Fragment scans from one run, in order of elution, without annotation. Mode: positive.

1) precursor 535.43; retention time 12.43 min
|m/z|Abundance|
|---:|---:|
|503.4305|999|
|517.2911|663|
|491.3109|426|
|475.3414|380|
|461.2490|208|
|473.2844|175|
|447.2480|155|
|459.2231|99|
|502.8226|89|
|499.3864|89|
|431.3440|88|
|504.3654|85|
|505.3661|71|
|407.2884|70|
|433.4180|67|
|507.3400|66|
|389.2336|64|
|518.4296|60|
|375.3659|56|
|445.4438|55|
|417.1979|55|
|477.3535|54|
|415.2645|51|
|403.2286|51|
|489.3242|49|
|476.2560|47|
|363.2980|45|
|485.2836|43|
|391.2349|43|
|405.3141|43|
|435.3146|42|
|462.2807|39|
|361.3655|37|
|460.2849|37|
|453.3380|35|
|347.3069|30|

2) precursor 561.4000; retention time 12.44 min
|m/z|Abundance|
|---:|---:|
|529.2964|999|
|543.3169|744|
|517.3922|448|
|501.3195|301|
|487.3906|175|
|499.4578|158|
|473.3445|110|
|525.4615|97|
|485.3845|94|
|433.2788|86|
|533.3322|81|
|430.9958|77|
|486.6771|58|
|447.3894|57|
|530.3294|56|
|503.4183|56|
|457.2877|51|
|518.4664|50|
|511.3691|47|
|531.4453|46|
|429.4503|45|
|389.3422|43|
|443.2803|41|
|515.3854|41|
|469.3821|39|
|544.3989|38|
|500.4128|37|
|489.2945|36|
|453.2357|36|
|417.4147|35|
|401.2574|35|
|459.3643|34|
|475.3595|34|
|347.2875|33|
|445.3654|33|
|477.1083|30|

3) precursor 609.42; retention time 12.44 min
|m/z|Abundance|
|---:|---:|
|577.3242|999|
|591.3035|572|
|549.3168|295|
|565.4057|212|
|535.3647|151|
|521.2619|115|
|547.3864|98|
|578.3856|94|
|533.3903|90|
|573.3583|83|
|481.2552|68|
|559.3070|66|
|463.3622|58|
|545.3721|54|
|579.5578|50|
|505.4013|47|
|592.3378|46|
|581.4634|42|
|563.3054|41|
|564.7979|40|
|551.5131|40|
|493.2523|40|
|550.3878|38|
|491.3809|37|
|365.1478|36|
|509.3364|35|
|489.4501|34|
|503.3154|32|
|495.3934|32|
|437.2920|32|
|419.4065|31|
|433.2988|31|
|479.3445|30|
|477.2988|30|
|435.2784|29|
|451.4236|28|

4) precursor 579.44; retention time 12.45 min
|m/z|Abundance|
|---:|---:|
|547.2908|999|
|561.2802|679|
|548.3069|387|
|535.3914|336|
|562.3624|280|
|519.3731|247|
|517.4157|183|
|505.1577|181|
|520.3813|111|
|543.3249|105|
|506.3582|89|
|536.3613|87|
|529.3012|82|
|503.2708|81|
|549.3822|76|
|475.3957|73|
|533.3192|69|
|491.3391|62|
|518.3571|62|
|551.3942|62|
|492.3510|61|
|477.2418|60|
|447.0775|59|
|534.6481|58|
|515.2821|56|
|476.3937|50|
|461.3207|45|
|451.3155|44|
|473.3474|42|
|550.4887|41|
|433.3035|37|
|521.3939|37|
|563.2841|35|
|457.4506|35|
|435.3654|34|
|393.2905|34|

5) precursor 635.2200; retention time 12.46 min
|m/z|Abundance|
|---:|---:|
|603.3741|999|
|617.3584|632|
|602.3880|426|
|616.3907|333|
|591.3743|302|
|575.3947|216|
|561.4315|150|
|590.4472|140|
|573.4098|126|
|507.4006|109|
|599.4701|105|
|547.3719|85|
|574.4617|76|
|559.4149|66|
|585.3910|58|
|598.3802|53|
|607.4456|53|
|589.4443|52|
|560.3565|52|
|572.4157|51|
|571.3699|50|
|584.4260|48|
|605.3507|46|
|531.3705|46|
|618.2746|45|
|532.3939|44|
|533.3888|44|
|517.4366|42|
|558.5735|41|
|419.3270|40|
|506.6039|40|
|604.3569|40|
|546.3889|39|
|597.2728|36|
|519.3539|35|
|489.3478|35|

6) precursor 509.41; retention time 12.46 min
|m/z|Abundance|
|---:|---:|
|477.2695|999|
|491.2682|618|
|465.3340|283|
|449.2151|275|
|435.3041|161|
|447.4025|143|
|473.2606|108|
|421.3128|93|
|478.4319|80|
|492.3810|77|
|433.3729|70|
|405.3137|65|
|451.4055|57|
|479.4354|56|
|445.2319|54|
|407.3545|52|
|419.3452|46|
|459.2562|43|
|450.1974|43|
|381.2979|42|
|393.2889|39|
|377.2688|38|
|349.0973|36|
|347.4009|34|
|365.3051|31|
|431.2372|31|
|363.2929|31|
|379.3318|31|
|367.3244|29|
|464.5254|29|
|389.1882|27|
|481.2432|26|
|417.3521|26|
|319.1636|25|
|339.2014|24|
|403.3314|23|

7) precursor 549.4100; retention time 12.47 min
|m/z|Abundance|
|---:|---:|
|517.2663|999|
|531.2826|538|
|505.3233|381|
|489.2610|248|
|487.2484|161|
|475.3043|122|
|473.2807|105|
|461.3691|101|
|513.2361|92|
|421.2465|80|
|530.6500|75|
|518.3177|68|
|521.3194|61|
|519.3566|60|
|532.3342|58|
|499.3284|55|
|447.2609|54|
|445.3144|53|
|503.2516|50|
|506.3386|49|
|491.3910|43|
|459.4062|40|
|417.2618|36|
|363.3184|35|
|443.2352|34|
|403.3840|34|
|460.7358|34|
|433.0292|32|
|431.3071|31|
|476.2816|30|
|449.2601|30|
|485.3938|30|
|391.2736|29|
|405.3721|28|
|401.1800|27|
|335.2726|24|

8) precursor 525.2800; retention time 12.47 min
|m/z|Abundance|
|---:|---:|
|493.2832|999|
|507.3535|533|
|465.3391|427|
|492.3378|346|
|506.4018|289|
|481.3465|264|
|451.3154|234|
|463.4221|114|
|489.2932|110|
|437.4238|105|
|450.5046|99|
|495.3858|97|
|464.3481|94|
|421.4402|82|
|449.3524|80|
|397.4027|65|
|435.3106|59|
|480.3684|58|
|423.2988|57|
|335.1757|56|
|479.3337|51|
|488.3028|51|
|462.4723|48|
|436.3463|46|
|349.2600|45|
|474.4942|45|
|475.3166|44|
|461.2239|44|
|407.3581|43|
|395.3629|43|
|497.3587|40|
|365.2267|40|
|487.1355|38|
|377.3041|38|
|391.3006|36|
|460.2327|36|

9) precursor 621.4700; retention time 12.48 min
|m/z|Abundance|
|---:|---:|
|589.3900|999|
|603.3921|677|
|577.4126|328|
|561.4127|279|
|547.2437|190|
|559.3548|128|
|545.4012|115|
|533.4202|110|
|585.3951|97|
|590.3393|88|
|493.4455|86|
|517.3228|79|
|571.2925|72|
|591.4494|65|
|531.3013|57|
|604.4413|53|
|563.4527|46|
|593.4075|46|
|557.3317|44|
|562.3725|42|
|503.2958|41|
|578.4341|39|
|489.2725|39|
|519.4338|39|
|575.3919|36|
|473.3330|35|
|491.4036|34|
|532.7853|33|
|477.3126|32|
|534.8752|31|
|475.3947|31|
|567.4247|31|
|548.3878|31|
|405.2629|30|
|459.0308|30|
|449.4336|29|

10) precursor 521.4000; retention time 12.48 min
|m/z|Abundance|
|---:|---:|
|489.2106|999|
|503.1761|617|
|477.2878|278|
|461.3562|229|
|447.2683|156|
|459.2685|127|
|433.3328|95|
|445.2891|83|
|485.3932|74|
|490.2486|65|
|393.3970|64|
|417.3038|58|
|419.2458|55|
|471.3946|54|
|504.4501|49|
|375.0399|47|
|463.3621|41|
|457.3267|41|
|493.2552|39|
|491.1490|38|
|391.2542|36|
|431.2599|33|
|435.2415|32|
|403.3499|30|
|405.3002|30|
|361.3077|29|
|349.1616|26|
|448.5101|25|
|335.2346|24|
|475.2031|24|
|317.3073|24|
|429.1279|24|
|401.1841|23|
|377.2787|23|
|478.3853|22|
|462.3203|22|

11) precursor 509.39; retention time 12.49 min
|m/z|Abundance|
|---:|---:|
|477.2691|999|
|491.2911|582|
|465.3114|278|
|449.3276|257|
|435.1802|145|
|447.3358|136|
|421.3050|111|
|473.3214|91|
|433.2087|85|
|492.3758|72|
|463.3085|72|
|478.2963|71|
|445.2917|58|
|405.3095|56|
|481.1913|54|
|450.2726|54|
|436.2083|53|
|407.3542|52|
|459.3468|49|
|391.3073|49|
|381.3367|48|
|451.3871|48|
|479.4487|47|
|393.3743|47|
|377.2809|41|
|419.3185|41|
|363.3332|39|
|379.3510|33|
|349.2655|33|
|403.2700|31|
|347.2328|29|
|389.2184|28|
|395.2707|27|
|319.1778|26|
|323.2890|25|
|431.4251|22|

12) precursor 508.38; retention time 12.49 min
|m/z|Abundance|
|---:|---:|
|476.3185|999|
|490.3023|698|
|448.3099|242|
|477.2733|229|
|464.4014|214|
|434.3804|157|
|491.2938|148|
|446.4286|132|
|449.2450|123|
|435.2739|85|
|472.3409|85|
|432.3104|80|
|444.4120|79|
|404.3163|73|
|379.9559|72|
|475.3363|70|
|447.3550|68|
|465.3252|65|
|478.4511|63|
|458.2160|62|
|463.6821|61|
|420.2781|58|
|480.4085|52|
|462.3506|48|
|377.3340|47|
|419.3506|47|
|433.3721|46|
|362.2744|42|
|421.4461|41|
|499.8061|38|
|406.2854|37|
|405.2641|36|
|336.2932|35|
|479.4361|35|
|418.3835|33|
|392.3016|32|

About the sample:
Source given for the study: uncultured eukaryote
Instrument: LTQ XL
Preparation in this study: Seawater dissolved organic matter extracted on PPL resin, eluted with methanol; LTQ XL mass spectrometry.
Study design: Solid-phase extracts of marine dissolved organic matter from seawater collected at a pier were analysed by mass spectrometry. The runs are test injections of the extracts plus a methanol blank, with no experimental comparison.
Material: marine dissolved organic matter from seawater
Method: LTQ XL
Extract: PPL resin solid-phase extraction, methanol eluate
Setting: pier seawater
Data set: SIO Pierwater Marine DOM extract by PPL Resin
Repository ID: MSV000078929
